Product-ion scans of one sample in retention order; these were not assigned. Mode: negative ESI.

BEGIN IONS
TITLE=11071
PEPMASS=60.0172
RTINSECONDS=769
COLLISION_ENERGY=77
60.0173 100
END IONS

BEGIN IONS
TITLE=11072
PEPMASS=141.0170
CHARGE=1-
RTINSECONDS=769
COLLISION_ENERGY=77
59.0139 100
END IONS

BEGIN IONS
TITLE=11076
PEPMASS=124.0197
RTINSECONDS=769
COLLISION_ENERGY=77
44.9899 99
80.9353 90
97.9055 100
END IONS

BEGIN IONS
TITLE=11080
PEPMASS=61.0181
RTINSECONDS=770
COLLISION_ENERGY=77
55.0128 1
61.0181 100
END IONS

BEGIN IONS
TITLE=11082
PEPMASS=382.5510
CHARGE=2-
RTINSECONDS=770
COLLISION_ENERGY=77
96.3371 37
117.4043 36
134.0475 100
162.3029 40
445.9256 43
END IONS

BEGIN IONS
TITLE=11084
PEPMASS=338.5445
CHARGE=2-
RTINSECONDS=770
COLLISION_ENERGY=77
78.9591 100
80.6465 11
89.0244 18
111.0199 25
158.9258 27
165.7407 12
237.4871 10
274.0925 16
282.0403 12
560.3037 11
END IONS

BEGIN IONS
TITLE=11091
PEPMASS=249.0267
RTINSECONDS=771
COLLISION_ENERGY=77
63.9706 24
66.9484 54
77.0110 100
79.0068 92
109.9865 24
124.0202 45
126.0156 88
END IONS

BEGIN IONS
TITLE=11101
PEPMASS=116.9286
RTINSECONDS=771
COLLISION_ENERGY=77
45.0683 4
73.0296 49
99.9258 36
116.9287 100
END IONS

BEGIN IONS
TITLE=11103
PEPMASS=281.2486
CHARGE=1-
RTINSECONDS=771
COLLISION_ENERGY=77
281.2495 100
END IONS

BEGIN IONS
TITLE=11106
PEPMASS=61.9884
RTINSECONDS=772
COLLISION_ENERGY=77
45.9935 6
61.9885 100
END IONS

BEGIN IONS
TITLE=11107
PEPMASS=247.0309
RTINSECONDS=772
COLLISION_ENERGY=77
50.0135 2
64.9526 45
74.9952 6
77.0108 100
90.0319 13
122.0044 6
124.0197 99
155.9919 12
162.1691 2
END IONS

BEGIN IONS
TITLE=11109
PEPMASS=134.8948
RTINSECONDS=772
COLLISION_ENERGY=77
99.9261 13
114.9793 2
134.8949 100
END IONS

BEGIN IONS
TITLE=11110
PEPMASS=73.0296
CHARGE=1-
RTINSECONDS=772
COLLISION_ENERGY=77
50.4510 5
73.0296 100
END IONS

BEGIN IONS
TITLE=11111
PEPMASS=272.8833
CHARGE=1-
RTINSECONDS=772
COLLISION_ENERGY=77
99.9259 33
116.9286 100
254.8733 5
272.8846 10
END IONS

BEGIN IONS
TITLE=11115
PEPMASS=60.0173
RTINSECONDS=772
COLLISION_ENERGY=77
60.0173 100
END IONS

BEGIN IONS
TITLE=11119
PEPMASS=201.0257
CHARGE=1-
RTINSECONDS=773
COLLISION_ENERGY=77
45.9833 4
59.0139 100
201.0264 5
END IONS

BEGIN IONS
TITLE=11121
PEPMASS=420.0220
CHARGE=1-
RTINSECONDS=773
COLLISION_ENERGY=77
65.4972 46
78.9592 100
172.3952 46
322.0450 51
END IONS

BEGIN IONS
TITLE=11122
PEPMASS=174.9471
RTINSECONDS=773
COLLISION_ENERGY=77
46.3504 12
46.6224 12
51.3842 11
55.7193 14
78.9591 100
94.7903 14
142.1302 14
END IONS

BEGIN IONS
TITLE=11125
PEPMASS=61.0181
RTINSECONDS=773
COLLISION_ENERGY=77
61.0181 100
END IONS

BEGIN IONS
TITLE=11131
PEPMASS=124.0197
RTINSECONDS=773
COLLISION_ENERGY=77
58.2635 98
67.2986 93
112.1455 100
END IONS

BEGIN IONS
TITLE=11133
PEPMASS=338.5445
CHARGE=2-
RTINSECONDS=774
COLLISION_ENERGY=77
78.9591 100
89.0245 15
96.9700 9
111.0200 35
142.0516 7
158.9254 28
272.9582 8
274.0933 12
354.0602 5
402.9959 9
END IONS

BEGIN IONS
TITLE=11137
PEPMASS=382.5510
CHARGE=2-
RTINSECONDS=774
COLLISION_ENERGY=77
84.7855 72
89.4135 61
94.0246 76
99.3627 61
102.1463 57
134.0469 100
158.9249 92
403.6234 57
600.4099 69
END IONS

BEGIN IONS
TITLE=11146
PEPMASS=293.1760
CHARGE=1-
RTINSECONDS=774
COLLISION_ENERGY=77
182.8789 7
203.2510 7
220.1464 51
221.1550 100
234.1362 7
236.1056 53
END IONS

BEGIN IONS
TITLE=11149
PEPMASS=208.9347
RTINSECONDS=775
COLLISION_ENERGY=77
47.4240 100
48.3868 77
50.8086 71
61.8794 90
68.4605 81
72.0121 85
90.8019 75
98.6054 76
105.5246 90
END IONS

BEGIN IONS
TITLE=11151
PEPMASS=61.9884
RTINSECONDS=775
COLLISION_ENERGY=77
45.9935 7
61.9884 100
END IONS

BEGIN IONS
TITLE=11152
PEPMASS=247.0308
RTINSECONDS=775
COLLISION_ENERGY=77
63.9448 4
64.9526 50
74.9952 5
77.0108 100
90.0319 18
122.0042 4
124.0197 99
155.9919 13
END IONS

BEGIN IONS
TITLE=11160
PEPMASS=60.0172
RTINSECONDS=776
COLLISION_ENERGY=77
60.0173 100
END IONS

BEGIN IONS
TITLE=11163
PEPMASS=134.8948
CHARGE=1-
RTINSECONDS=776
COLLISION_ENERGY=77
99.9259 16
118.0453 2
134.8949 100
END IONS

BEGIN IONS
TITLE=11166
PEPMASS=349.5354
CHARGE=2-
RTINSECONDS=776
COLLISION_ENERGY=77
78.9592 100
96.8785 23
108.9314 24
110.7298 23
111.0204 47
202.6095 22
214.5985 22
223.5389 20
294.5945 25
386.8213 22
END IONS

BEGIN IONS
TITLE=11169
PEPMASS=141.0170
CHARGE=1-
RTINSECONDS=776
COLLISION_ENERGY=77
59.0139 100
141.0172 1
END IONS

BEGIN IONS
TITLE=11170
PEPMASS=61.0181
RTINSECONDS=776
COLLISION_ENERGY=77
47.0221 1
61.0181 100
END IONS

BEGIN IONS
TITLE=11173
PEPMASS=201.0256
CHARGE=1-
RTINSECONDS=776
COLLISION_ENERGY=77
53.5454 4
57.3000 4
59.0139 100
68.2359 4
89.6495 4
201.0255 4
END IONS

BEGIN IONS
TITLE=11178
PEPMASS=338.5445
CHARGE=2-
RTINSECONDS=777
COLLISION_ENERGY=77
78.9591 100
89.0244 15
96.9697 9
100.0404 5
111.0201 34
142.0505 8
158.9255 28
272.9575 8
274.0936 10
402.9957 9
END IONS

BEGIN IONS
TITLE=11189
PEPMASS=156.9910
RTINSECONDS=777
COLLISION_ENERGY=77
59.0139 100
END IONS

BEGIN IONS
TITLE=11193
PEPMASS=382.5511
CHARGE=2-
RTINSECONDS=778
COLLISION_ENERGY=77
85.1304 36
88.7276 38
102.1228 40
112.9616 34
134.0476 100
307.3300 40
END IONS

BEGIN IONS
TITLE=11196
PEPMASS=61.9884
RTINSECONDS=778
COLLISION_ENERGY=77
45.9935 7
61.9884 100
END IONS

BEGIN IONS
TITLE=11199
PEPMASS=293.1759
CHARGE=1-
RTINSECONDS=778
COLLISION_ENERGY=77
87.9680 9
192.1169 14
193.1612 10
220.1471 69
221.1543 100
236.1053 60
END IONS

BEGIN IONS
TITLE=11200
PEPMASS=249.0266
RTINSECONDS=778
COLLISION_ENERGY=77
77.0108 96
79.0069 71
124.0199 100
147.9491 58
END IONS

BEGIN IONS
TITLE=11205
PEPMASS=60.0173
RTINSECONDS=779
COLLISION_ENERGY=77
60.0173 100
END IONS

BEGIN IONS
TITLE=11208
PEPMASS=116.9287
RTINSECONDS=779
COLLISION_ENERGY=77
73.0296 34
86.9284 3
99.0082 3
99.9260 30
116.9286 100
END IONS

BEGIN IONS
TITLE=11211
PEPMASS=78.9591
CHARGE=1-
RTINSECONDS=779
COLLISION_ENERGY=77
66.9782 3
78.9591 100
END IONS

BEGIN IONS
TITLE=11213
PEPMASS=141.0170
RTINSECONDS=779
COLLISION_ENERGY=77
59.0139 100
END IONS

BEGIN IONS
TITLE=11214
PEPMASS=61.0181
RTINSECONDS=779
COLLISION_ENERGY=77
40.0501 1
61.0181 100
END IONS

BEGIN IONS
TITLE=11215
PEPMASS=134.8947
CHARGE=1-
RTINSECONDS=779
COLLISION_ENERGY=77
42.7805 2
48.6359 2
50.3312 2
50.6018 2
54.7342 2
99.9258 12
134.8948 100
END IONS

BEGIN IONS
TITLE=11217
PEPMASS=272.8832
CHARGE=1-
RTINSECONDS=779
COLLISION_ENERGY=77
99.9259 41
116.9286 100
141.0564 4
272.8836 14
END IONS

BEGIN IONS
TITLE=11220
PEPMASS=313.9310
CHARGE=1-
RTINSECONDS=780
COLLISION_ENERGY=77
61.9884 100
68.8510 19
89.3499 15
98.1592 15
161.2066 17
216.4477 14
END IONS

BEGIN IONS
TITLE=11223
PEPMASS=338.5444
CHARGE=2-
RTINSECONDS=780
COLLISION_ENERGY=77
78.2921 18
78.9590 100
111.0203 32
140.5094 19
158.9253 18
172.5147 17
175.3487 18
187.0138 18
547.3644 18
605.2647 19
END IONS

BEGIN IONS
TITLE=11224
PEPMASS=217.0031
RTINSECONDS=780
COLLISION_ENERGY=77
59.0139 100
78.9592 10
96.9701 9
174.9927 24
217.0033 13
END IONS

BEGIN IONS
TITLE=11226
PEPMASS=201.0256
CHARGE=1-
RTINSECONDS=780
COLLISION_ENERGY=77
59.0139 100
75.9118 4
155.9281 5
157.0351 5
END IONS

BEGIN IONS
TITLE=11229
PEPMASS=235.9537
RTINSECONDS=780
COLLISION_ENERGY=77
59.0141 100
68.0837 54
79.0267 50
163.9962 55
END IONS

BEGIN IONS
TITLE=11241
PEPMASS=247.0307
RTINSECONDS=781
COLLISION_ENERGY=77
64.9526 38
77.0108 100
90.0320 20
124.0197 91
155.9924 8
END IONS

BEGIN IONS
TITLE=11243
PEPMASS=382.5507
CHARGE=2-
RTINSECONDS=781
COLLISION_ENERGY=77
81.4790 37
134.0472 100
288.7105 38
306.3260 41
552.7912 48
END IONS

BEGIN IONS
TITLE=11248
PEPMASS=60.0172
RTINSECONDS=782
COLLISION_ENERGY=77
59.0140 1
60.0173 100
END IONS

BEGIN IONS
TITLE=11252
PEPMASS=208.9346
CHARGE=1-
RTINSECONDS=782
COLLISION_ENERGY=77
47.3676 88
52.0205 85
83.5449 89
98.6274 94
123.9133 100
160.4704 86
END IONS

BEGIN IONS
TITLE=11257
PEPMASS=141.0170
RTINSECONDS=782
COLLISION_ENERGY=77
59.0139 100
END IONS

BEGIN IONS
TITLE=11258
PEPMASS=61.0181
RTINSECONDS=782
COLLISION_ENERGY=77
40.9505 1
61.0181 100
END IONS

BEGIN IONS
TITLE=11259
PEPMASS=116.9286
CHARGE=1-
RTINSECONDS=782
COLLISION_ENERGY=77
73.0296 40
99.0088 4
99.9259 37
116.9287 100
END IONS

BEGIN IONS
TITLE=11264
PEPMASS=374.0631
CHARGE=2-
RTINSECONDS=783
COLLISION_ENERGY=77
78.9592 100
111.0202 23
119.2853 20
119.3963 21
133.0532 21
152.3603 23
158.9257 37
207.0817 24
375.6638 21
574.8902 22
END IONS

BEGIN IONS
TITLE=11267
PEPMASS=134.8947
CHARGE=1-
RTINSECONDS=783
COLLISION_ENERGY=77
43.4669 2
99.9256 11
134.8948 100
END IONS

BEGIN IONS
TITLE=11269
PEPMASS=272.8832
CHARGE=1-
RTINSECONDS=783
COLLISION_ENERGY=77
99.9256 38
116.9287 100
254.8761 5
272.8852 7
END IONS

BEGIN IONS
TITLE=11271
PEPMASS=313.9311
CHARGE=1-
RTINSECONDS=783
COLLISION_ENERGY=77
61.9884 100
141.1315 13
155.9473 14
174.2048 13
222.9829 15
252.1153 14
END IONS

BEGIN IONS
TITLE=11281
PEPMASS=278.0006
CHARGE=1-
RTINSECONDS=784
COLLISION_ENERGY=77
58.8802 82
80.2692 89
89.5103 81
92.4526 100
107.7791 83
235.4694 93
END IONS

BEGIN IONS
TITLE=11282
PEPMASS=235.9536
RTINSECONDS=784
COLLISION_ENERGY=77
59.0141 100
69.8188 32
71.9843 32
79.6032 34
92.5085 37
104.0492 37
105.8008 36
118.5635 38
173.6902 37
222.5246 39
END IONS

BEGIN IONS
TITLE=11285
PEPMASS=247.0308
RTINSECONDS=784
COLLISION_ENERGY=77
64.9527 53
67.0434 6
77.0108 100
90.0317 16
122.0039 10
124.0198 96
143.0752 6
155.9917 14
182.9800 6
END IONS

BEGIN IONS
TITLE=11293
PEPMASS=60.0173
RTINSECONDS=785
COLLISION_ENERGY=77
60.0173 100
END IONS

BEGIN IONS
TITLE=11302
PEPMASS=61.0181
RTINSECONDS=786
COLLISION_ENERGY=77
61.0182 100
END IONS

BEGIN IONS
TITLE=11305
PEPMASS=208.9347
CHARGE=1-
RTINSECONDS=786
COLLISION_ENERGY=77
70.8885 83
95.4150 92
109.8776 100
END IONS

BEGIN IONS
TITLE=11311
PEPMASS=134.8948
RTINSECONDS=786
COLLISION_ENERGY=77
44.9359 2
99.9259 16
134.8949 100
END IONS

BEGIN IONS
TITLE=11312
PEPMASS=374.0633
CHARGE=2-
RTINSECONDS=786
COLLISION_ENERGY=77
78.9591 100
95.5789 11
99.3217 12
103.0177 12
116.9603 12
138.6877 11
158.9254 23
160.0619 17
291.1054 11
427.5072 12
END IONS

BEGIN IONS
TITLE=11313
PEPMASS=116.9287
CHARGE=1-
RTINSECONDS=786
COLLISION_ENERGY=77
73.0296 28
99.0086 4
99.9259 29
116.9287 100
END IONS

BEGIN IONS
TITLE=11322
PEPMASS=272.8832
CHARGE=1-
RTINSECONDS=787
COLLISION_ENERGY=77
99.9260 38
116.9289 100
199.7624 6
272.8823 8
END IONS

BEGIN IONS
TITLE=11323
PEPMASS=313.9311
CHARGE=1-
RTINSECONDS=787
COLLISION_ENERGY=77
51.3843 15
53.9125 12
59.7956 17
61.7745 12
61.9885 100
117.2057 14
146.7064 12
168.2369 13
295.4454 14
301.8556 12
END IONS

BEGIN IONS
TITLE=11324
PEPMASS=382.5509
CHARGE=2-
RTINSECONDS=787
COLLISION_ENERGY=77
134.0481 100
168.4334 68
END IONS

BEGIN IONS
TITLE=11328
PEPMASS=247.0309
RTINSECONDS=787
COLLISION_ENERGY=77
50.9145 8
64.9525 44
77.0108 100
90.0320 22
124.0196 96
155.9910 13
END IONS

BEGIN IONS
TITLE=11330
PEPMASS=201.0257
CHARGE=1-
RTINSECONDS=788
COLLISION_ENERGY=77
51.9325 5
59.0139 100
132.1640 4
157.0356 5
END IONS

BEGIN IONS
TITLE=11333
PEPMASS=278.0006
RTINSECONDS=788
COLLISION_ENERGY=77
68.0690 100
99.6923 82
99.8531 97
END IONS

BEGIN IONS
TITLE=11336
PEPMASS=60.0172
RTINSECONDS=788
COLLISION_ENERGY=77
60.0173 100
END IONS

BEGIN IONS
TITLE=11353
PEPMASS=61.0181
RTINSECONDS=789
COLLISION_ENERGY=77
61.0181 100
END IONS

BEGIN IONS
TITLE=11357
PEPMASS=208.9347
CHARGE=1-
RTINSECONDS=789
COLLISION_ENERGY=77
65.3392 94
134.0290 100
187.8828 89
END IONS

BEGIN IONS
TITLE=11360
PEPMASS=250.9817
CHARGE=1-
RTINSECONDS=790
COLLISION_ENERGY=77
101.6176 97
119.1040 90
120.9811 92
139.5707 100
END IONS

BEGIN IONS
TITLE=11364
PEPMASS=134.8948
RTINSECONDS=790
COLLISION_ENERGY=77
44.9186 1
99.9259 10
105.9625 2
134.8949 100
END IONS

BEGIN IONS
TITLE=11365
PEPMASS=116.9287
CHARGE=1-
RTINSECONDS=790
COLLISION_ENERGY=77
60.0742 3
73.0295 27
99.9260 37
116.9287 100
END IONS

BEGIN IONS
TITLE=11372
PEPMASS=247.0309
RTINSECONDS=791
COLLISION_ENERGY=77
64.9528 35
72.9804 10
77.0108 100
90.0320 24
124.0197 83
END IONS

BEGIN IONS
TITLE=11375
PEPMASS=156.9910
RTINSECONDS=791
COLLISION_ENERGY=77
59.0139 100
96.9919 8
END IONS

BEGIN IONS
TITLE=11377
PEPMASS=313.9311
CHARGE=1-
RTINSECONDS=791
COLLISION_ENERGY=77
50.8029 14
61.9885 100
72.8256 15
106.1166 14
106.6355 14
107.6799 12
127.0053 14
135.5826 15
END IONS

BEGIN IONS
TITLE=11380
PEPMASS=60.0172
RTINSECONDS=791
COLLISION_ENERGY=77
60.0173 100
END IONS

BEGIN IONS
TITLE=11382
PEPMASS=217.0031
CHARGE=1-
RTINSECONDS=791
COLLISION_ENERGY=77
59.0139 100
73.9219 3
78.9594 5
174.9924 29
217.0029 12
END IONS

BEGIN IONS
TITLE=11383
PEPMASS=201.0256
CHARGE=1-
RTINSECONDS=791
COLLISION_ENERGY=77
49.3856 4
59.0139 100
71.3225 4
82.2851 5
94.3285 5
95.3048 4
142.7635 4
157.0356 7
201.0257 8
END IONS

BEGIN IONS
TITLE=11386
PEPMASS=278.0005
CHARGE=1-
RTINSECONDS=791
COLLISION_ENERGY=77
71.4143 83
79.5900 90
197.6690 100
259.3863 87
END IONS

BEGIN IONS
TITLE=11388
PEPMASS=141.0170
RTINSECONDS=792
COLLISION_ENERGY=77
59.0139 100
END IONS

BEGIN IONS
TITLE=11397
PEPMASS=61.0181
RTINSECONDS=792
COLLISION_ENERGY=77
61.0182 100
END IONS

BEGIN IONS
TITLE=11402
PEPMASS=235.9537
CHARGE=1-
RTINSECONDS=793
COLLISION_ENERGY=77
59.0141 100
63.4715 44
68.7173 45
82.3224 45
85.8015 44
118.5253 48
153.8940 46
END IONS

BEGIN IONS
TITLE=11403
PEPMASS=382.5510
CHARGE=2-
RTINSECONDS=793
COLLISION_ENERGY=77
94.2271 59
94.2357 58
111.9242 56
134.0479 100
250.6105 66
332.2577 57
355.6703 59
391.4477 67
765.5427 56
END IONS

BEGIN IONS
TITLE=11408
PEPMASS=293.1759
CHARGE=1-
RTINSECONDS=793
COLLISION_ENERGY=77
116.8441 8
143.9707 7
143.9907 7
220.1470 52
221.1546 100
236.1049 62
274.8808 9
END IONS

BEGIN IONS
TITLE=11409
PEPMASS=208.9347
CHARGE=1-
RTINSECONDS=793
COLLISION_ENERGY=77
58.4000 74
104.1454 79
108.5881 81
114.4107 75
131.8513 81
148.4194 86
174.3994 82
184.0860 100
END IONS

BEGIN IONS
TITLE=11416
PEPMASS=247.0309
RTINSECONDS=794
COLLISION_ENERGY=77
54.9040 14
64.9526 26
77.0109 96
90.0323 22
111.8476 14
124.0197 100
130.0133 13
155.9921 16
176.8542 16
END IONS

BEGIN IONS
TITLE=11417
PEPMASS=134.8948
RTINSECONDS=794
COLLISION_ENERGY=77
73.9400 2
74.9174 2
99.9259 15
134.8949 100
END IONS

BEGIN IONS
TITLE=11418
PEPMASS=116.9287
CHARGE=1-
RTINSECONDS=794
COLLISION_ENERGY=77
73.0296 25
99.0089 3
99.9258 37
116.9288 100
END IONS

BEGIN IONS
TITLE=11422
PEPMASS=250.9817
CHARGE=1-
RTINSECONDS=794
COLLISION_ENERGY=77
82.4370 98
124.5378 97
178.1684 85
204.7507 100
END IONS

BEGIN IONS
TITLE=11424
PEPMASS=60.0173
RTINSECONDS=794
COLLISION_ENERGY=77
60.0173 100
END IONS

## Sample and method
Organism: Escherichia coli
Mass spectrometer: Thermo Orbitrap Exploris 240
Sample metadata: time: 0 h; dose: 4x MIC; material: bacterial cell pellet; strain: clinical isolate
Title: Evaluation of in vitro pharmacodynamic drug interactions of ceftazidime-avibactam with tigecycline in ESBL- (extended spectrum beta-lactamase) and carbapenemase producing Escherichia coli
